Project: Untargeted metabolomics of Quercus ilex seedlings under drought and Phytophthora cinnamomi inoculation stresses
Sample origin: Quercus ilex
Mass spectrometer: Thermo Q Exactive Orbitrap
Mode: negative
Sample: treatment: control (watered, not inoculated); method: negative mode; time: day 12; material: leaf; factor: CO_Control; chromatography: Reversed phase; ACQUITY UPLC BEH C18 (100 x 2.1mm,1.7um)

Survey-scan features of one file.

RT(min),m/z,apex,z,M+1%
0.52,643.172,1.5e6,-,-
0.52,233.030,1.4e6,-,-
0.52,343.067,1.3e6,-,-
0.52,118.998,1.3e6,-,-
0.52,527.161,1.2e6,-,-
0.52,185.013,1.0e6,-,-
0.52,195.033,9.2e5,-,-
0.52,341.108,7.3e6,1,12
0.52,281.087,7.1e6,-,-
0.52,177.040,5.3e6,-,-
0.52,348.098,4.5e6,-,-
0.52,201.802,4.0e6,-,-
0.52,783.068,3.0e6,-,-
0.52,189.004,2.9e6,-,-
0.52,351.897,2.6e6,-,-
0.52,211.082,2.0e6,-,-
0.52,881.192,1.3e6,1,61
0.52,265.056,1.2e6,-,-
0.52,633.072,1.2e6,-,-
0.52,429.033,1.1e6,-,-
0.52,451.089,1.1e6,-,-
0.53,355.030,4.4e6,1,15
0.53,75.009,3.2e6,-,-
0.53,117.019,2.3e6,-,-
0.53,321.063,1.8e6,-,-
0.53,563.161,1.8e6,-,-
0.53,285.842,1.5e6,-,-
0.53,307.048,1.4e6,-,-
0.53,137.024,1.4e6,-,-
0.53,170.993,1.2e6,-,-
0.53,325.113,1.0e6,-,-
0.53,343.124,8.7e5,-,-
0.53,168.066,8.4e5,-,-
0.53,72.993,8.0e5,-,-
0.53,101.024,8.2e6,-,-
0.53,325.077,4.7e6,1,16
0.53,91.004,4.2e6,-,-
0.53,99.009,3.3e6,-,-
0.53,125.024,2.6e6,-,-
0.53,645.187,2.1e6,1,33
0.53,318.997,2.1e6,-,-
0.53,127.003,1.7e6,-,-
0.53,139.003,1.4e6,-,-
0.53,287.839,1.3e6,-,-
0.53,259.808,1.1e6,-,-
0.53,141.019,1.1e6,-,-
0.53,171.030,9.8e5,-,-
0.53,602.564,8.2e5,-,-
0.54,300.987,4.0e6,-,-
0.54,321.013,2.7e6,-,-
0.54,97.959,1.7e6,-,-
0.54,441.034,1.4e6,-,-
0.54,306.052,1.1e6,-,-
0.54,363.023,9.8e5,-,-
0.54,192.312,9.4e5,-,-
0.54,523.130,9.3e5,-,-
0.54,784.070,8.2e5,-,-
0.54,190.690,2.6e6,-,-
0.54,277.032,2.5e6,-,-
0.54,98.964,2.0e6,-,-
0.54,191.425,1.8e6,-,-
0.54,150.049,1.6e6,-,-
0.54,188.056,1.4e6,-,-
0.54,112.981,8.5e5,-,-
0.55,136.891,4.2e6,-,-
0.55,481.096,2.5e6,-,-
0.55,497.130,1.7e6,1,26
0.55,449.034,1.5e6,-,-
0.55,249.014,1.1e6,-,-
0.55,191.049,8.7e6,-,-
0.55,647.203,4.4e6,1,27
0.55,147.030,4.1e6,-,-
0.55,194.927,4.0e6,-,-
0.55,78.959,3.2e6,-,-
0.55,303.002,2.5e6,-,-
0.55,135.895,1.7e6,-,-
0.55,379.055,1.2e6,-,-
0.55,435.125,9.7e5,-,-
0.55,160.061,8.1e5,-,-
0.56,116.928,6.3e6,-,-
0.56,124.991,5.1e6,-,-
0.56,100.933,4.2e6,-,-
0.56,403.033,3.7e6,-,-
0.56,745.172,1.7e6,-,-
0.56,304.982,1.7e6,-,-
0.56,222.978,8.0e5,-,-
0.56,98.956,8.7e6,-,-
0.56,448.031,5.4e6,-,-
0.56,112.981,1.3e6,-,-
0.56,200.936,1.1e6,-,-
0.56,164.064,1.0e6,-,-
0.57,133.009,1.4e6,-,-
0.57,405.101,8.1e6,-,-
0.57,194.937,5.2e6,-,-
0.57,288.987,5.2e6,-,-
0.57,78.959,4.7e6,-,-
0.57,216.909,2.1e6,-,-
0.57,228.981,1.9e6,-,-
0.57,133.009,1.4e6,-,-
0.57,166.975,9.7e5,-,-
